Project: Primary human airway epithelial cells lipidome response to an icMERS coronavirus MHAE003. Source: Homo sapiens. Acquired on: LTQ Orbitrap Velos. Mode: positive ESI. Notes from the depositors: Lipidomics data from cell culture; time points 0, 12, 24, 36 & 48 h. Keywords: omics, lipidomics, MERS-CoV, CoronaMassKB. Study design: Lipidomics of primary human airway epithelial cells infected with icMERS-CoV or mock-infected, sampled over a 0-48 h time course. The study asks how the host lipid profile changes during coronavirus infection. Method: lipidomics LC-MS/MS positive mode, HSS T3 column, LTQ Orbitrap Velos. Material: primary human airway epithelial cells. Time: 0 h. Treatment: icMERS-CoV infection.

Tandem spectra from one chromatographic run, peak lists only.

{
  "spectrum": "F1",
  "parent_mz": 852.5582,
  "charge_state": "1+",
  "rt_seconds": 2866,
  "MZ": [184.133,310.314,531.727,575.700,603.352,620.903,632.818,642.687,666.680,667.772,671.972,712.936,714.009,723.623,738.808,739.660,740.903,750.593,751.756,754.812,765.722,767.891,776.807,778.794,781.546,788.970,789.977,792.821,793.759,794.931,808.747,809.774,818.951,834.688,835.802,844.206],
  "int": [36,11,8,24,12,9,9,8,9,9,14,14,12,9,8,15,24,11,10,11,20,26,11,11,10,13,11,21,33,14,10,10,15,100,29,13]
}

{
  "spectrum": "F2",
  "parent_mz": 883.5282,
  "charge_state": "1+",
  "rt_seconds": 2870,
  "MZ": [283.186,601.685,622.751,623.725,641.759],
  "int": [79,34,8,100,8]
}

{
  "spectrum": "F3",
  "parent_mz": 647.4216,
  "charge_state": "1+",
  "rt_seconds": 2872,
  "MZ": [479.235,535.297,591.359,647.422],
  "int": [9,64,100,72]
}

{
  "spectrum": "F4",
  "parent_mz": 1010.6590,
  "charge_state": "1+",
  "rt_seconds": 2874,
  "MZ": [428.354,506.679,586.615,587.842,617.007,618.092,668.905,686.775,719.544,787.152,812.042,817.372,819.171,830.888,848.848,858.878,872.017,897.063,898.048,898.913,917.030,948.954,964.303,974.979,976.914,979.202,992.977,993.867],
  "int": [4,29,4,5,4,7,7,10,5,5,13,5,4,4,5,7,5,5,13,6,4,4,4,6,8,7,100,6]
}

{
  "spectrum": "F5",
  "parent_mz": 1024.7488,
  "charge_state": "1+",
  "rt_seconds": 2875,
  "MZ": [227.200,255.232,283.263],
  "int": [65,100,69]
}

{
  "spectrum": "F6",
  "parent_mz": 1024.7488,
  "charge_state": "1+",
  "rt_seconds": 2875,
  "MZ": [227.235,255.282,283.318,284.070,1007.965],
  "int": [39,91,100,4,21]
}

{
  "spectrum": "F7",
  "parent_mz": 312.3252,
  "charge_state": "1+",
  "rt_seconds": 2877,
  "MZ": [123.148,208.250,239.244,243.840,294.288,295.345],
  "int": [4,4,6,8,100,15]
}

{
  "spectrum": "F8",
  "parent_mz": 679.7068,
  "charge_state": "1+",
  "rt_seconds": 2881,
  "MZ": [184.073,185.077,340.357],
  "int": [100,15,96]
}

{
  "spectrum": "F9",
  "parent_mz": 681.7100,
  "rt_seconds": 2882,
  "MZ": [184.073,185.077,186.078,187.081,340.357,341.359,342.363],
  "int": [100,40,36,6,4,13,6]
}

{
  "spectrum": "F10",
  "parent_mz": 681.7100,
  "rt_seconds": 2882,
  "MZ": [184.121,185.114,186.230,187.098,201.242,310.240,343.285,347.399,397.461,401.409,413.324,475.557,507.533,511.732,523.895,524.736,569.723,579.575,581.697,583.665,605.871,607.737,609.742,621.750,622.787,623.712,625.574,635.793,636.745,639.616,646.372,649.738,662.837,663.732,664.679,669.787],
  "int": [100,33,43,7,7,6,39,6,7,6,8,6,12,8,10,61,17,8,7,13,10,20,6,33,7,39,51,6,10,8,6,12,16,72,25,7]
}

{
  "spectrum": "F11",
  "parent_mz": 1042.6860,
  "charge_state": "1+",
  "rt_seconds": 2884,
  "MZ": [538.684,556.696,718.750,879.439,880.848,951.900,1025.117],
  "int": [16,100,21,4,47,10,6]
}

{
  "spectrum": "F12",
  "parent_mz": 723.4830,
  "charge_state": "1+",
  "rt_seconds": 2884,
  "MZ": [103.039,119.086,124.113,133.085,143.922,146.982,184.073,185.076,309.280,333.243,450.304,476.314,518.484,521.468,540.475,664.470,692.338],
  "int": [5,4,6,6,4,11,100,19,8,6,6,6,5,5,62,19,4]
}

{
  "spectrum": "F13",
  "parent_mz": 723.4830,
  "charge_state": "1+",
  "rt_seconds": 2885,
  "MZ": [184.113,333.372,359.399,360.391,364.352,383.652,391.382,482.545,538.756,581.790,582.686,596.772,609.474,610.182,625.720,647.633,659.835,660.695,663.704,664.652,665.624,666.721,667.727,677.549,678.640,679.699,704.828,705.725,706.767],
  "int": [30,7,10,4,23,4,18,9,5,8,5,6,6,6,4,7,5,7,15,100,11,10,7,6,5,5,25,45,20]
}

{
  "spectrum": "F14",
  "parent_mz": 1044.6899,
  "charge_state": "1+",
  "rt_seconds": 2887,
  "MZ": [538.760,539.748,540.682,556.671,557.709,558.680,718.870,719.869,720.866,823.239,881.986,882.872,953.712,1026.932],
  "int": [10,18,4,55,100,96,12,26,16,6,25,73,16,22]
}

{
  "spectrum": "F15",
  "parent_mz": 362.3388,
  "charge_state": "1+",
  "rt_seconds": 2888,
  "MZ": [93.079,152.977,157.203,161.901,192.769,211.145,236.288,264.188,271.309,279.274,285.346,290.319,299.148,303.338,304.247,307.336,327.309,334.661,345.367,349.933],
  "int": [10,15,11,13,33,11,10,12,17,11,24,20,15,16,19,49,33,12,100,13]
}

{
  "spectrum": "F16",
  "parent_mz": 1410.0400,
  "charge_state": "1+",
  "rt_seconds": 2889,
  "MZ": [704.772,705.767,706.750,718.809,719.785,720.764,888.896],
  "int": [83,100,24,11,15,5,4]
}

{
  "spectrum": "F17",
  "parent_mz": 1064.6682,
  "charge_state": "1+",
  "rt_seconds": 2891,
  "MZ": [902.924,903.895],
  "int": [100,39]
}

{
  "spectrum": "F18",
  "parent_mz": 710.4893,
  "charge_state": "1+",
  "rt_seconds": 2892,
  "MZ": [497.245,535.297,553.307,591.359,609.369,647.422,665.431],
  "int": [16,25,34,66,29,100,9]
}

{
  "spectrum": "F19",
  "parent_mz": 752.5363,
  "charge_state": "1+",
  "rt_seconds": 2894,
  "MZ": [184.133,184.895,363.443,364.434,390.432,391.358,392.369,572.810,609.406,611.712,647.695,665.682,692.741,693.697,733.853,734.791],
  "int": [100,12,29,13,78,9,5,5,4,26,11,24,15,13,9,39]
}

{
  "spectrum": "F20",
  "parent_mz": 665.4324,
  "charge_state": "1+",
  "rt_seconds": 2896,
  "MZ": [591.553,609.560,647.614],
  "int": [11,33,100]
}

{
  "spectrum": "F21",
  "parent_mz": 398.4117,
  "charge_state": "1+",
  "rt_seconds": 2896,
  "MZ": [97.101,312.361,338.377,354.373,356.388,368.388,380.388],
  "int": [6,8,36,16,100,18,60]
}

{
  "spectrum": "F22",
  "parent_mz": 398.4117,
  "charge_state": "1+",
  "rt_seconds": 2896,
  "MZ": [114.064,144.168,149.196,198.969,255.982,281.330,299.335,311.368,338.419,352.413,355.423,357.371,369.448,378.444,382.434],
  "int": [4,4,4,6,4,14,35,8,100,14,8,11,8,4,7]
}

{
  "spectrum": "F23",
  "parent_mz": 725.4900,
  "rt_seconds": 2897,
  "MZ": [184.102,255.309,269.221,361.420,362.402,364.379,365.418,583.744,584.785,648.725,665.793,666.725,669.255,706.744,707.776,708.707],
  "int": [5,6,5,29,16,100,42,7,11,8,42,25,5,24,42,4]
}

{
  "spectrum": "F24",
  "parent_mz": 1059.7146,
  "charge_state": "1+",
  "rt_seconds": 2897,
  "MZ": [499.361,508.948,517.067,538.743,543.641,590.264,597.948,613.781,616.674,623.697,629.029,655.727,656.786,663.781,689.559,690.743,698.412,726.770,735.760,744.182,747.174,764.943,765.571,838.811,898.911,918.129,921.327,939.827,941.136,947.246,948.022,1001.648,1005.911,1014.236,1042.120,1042.988],
  "int": [20,21,34,21,33,35,33,25,34,20,48,22,26,24,39,51,21,29,24,23,22,37,21,28,21,23,21,22,45,45,31,24,28,38,100,37]
}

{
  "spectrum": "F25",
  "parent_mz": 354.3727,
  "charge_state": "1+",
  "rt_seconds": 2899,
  "MZ": [103.116,175.225,337.376],
  "int": [100,64,33]
}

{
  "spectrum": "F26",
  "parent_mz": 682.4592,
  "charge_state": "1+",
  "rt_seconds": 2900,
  "MZ": [289.275,314.684,341.260,355.172,429.320,458.561,489.654,517.025,531.868,542.808,552.775,559.718,570.781,571.812,581.614,583.680,607.819,608.721,609.700,620.661,623.097,623.807,624.773,625.816,626.837,627.660,638.710,639.629,647.842,648.622,650.958,651.884,664.974,665.751,666.666,671.835],
  "int": [5,11,14,14,58,6,8,5,5,5,11,9,6,11,8,7,13,7,6,10,8,8,17,27,8,18,9,7,10,6,5,6,39,100,49,6]
}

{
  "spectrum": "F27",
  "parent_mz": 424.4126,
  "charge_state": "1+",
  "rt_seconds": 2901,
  "MZ": [125.104,186.200,265.324,352.652,363.669,368.429,369.432,380.657,389.652,392.681,393.656,394.710,397.483,409.681],
  "int": [40,18,6,7,6,100,9,7,12,13,10,20,7,12]
}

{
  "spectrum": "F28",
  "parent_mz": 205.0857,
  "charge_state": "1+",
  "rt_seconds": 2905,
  "MZ": [56.913,107.049,145.128,146.843,149.885,163.104,164.159,184.026,188.923],
  "int": [6,53,7,31,29,100,38,9,32]
}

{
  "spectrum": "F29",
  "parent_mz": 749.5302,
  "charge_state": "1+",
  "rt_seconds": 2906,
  "MZ": [184.073,185.077,227.200,749.521],
  "int": [100,13,4,11]
}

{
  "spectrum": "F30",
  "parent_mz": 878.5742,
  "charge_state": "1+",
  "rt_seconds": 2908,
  "MZ": [468.560,504.865,510.480,517.613,573.889,577.568,595.632,611.793,616.743,637.628,639.732,664.859,679.754,705.924,713.342,744.901,746.476,748.867,766.832,780.768,783.725,790.712,793.749,798.184,801.793,818.982,820.508,826.962,835.089,838.168,842.869,844.319,860.027,860.978,861.949,870.426],
  "int": [17,13,13,13,10,10,11,13,16,13,13,10,13,14,13,11,11,15,10,13,10,18,44,36,16,33,12,16,11,32,39,22,24,100,11,18]
}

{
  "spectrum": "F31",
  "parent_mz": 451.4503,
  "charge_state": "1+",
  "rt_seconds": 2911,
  "MZ": [95.109,123.115,125.138,129.036,139.177,151.182,153.187,157.055,191.226,249.304,295.357,321.400,391.440,395.412,432.790,434.655],
  "int": [26,60,52,34,29,100,28,9,20,19,11,10,34,20,48,39]
}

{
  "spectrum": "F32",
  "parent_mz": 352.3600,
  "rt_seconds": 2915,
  "MZ": [123.160,138.155,141.149,156.160,167.181,212.246,213.154,269.268,333.696],
  "int": [16,11,21,10,13,100,15,15,29]
}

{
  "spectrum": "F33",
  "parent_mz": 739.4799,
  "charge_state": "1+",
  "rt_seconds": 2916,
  "MZ": [105.070,119.085,163.110,184.073,185.077,186.079,341.303,377.269,488.384,569.294,599.497,649.428],
  "int": [4,5,5,100,11,4,4,6,14,4,7,7]
}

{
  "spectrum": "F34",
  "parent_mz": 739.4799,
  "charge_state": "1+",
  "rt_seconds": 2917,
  "MZ": [184.103,185.135,341.656,351.428,364.402,365.397,377.415,457.524,474.531,500.471,537.534,546.588,581.718,598.856,599.709,600.859,608.997,623.869,625.718,627.788,628.892,641.696,653.854,664.696,677.540,680.793,681.709,682.874,684.742,695.771,697.874,702.213,708.872,721.801,722.850,723.780],
  "int": [44,11,4,6,46,5,76,4,6,19,5,4,4,20,100,6,8,4,4,4,5,7,5,4,10,20,29,6,7,17,5,4,4,22,90,6]
}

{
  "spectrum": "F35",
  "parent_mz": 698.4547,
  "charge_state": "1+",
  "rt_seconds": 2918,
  "MZ": [362.361,603.342,638.646,639.727,680.973,681.630],
  "int": [7,6,7,6,17,100]
}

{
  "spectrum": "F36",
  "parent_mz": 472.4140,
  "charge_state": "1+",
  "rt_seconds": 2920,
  "MZ": [135.142,149.048,175.226,177.163,189.193,193.215,215.240,216.204,220.209,334.660,409.419,417.416,427.494,437.479,454.550,455.542,456.547],
  "int": [5,6,4,6,7,9,8,5,16,5,7,9,13,5,100,67,14]
}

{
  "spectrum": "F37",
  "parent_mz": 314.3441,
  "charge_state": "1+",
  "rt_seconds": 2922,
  "MZ": [124.099,297.202],
  "int": [5,100]
}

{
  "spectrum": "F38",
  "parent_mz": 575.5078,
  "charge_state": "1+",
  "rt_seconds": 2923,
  "MZ": [245.297,313.353,314.025,339.377,517.616,557.669],
  "int": [4,100,8,11,5,6]
}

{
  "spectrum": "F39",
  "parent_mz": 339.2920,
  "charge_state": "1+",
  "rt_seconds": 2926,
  "MZ": [93.106,95.115,107.141,121.102,123.151,135.098,139.132,151.192,163.173,177.165,247.294,255.311,266.233,267.324,279.337,283.327,297.365,303.377,304.371,321.390],
  "int": [5,35,7,20,15,26,8,11,15,7,56,6,4,8,8,5,6,26,9,100]
}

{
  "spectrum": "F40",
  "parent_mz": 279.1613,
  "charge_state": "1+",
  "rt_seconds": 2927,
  "MZ": [149.135,205.137,205.765],
  "int": [19,100,12]
}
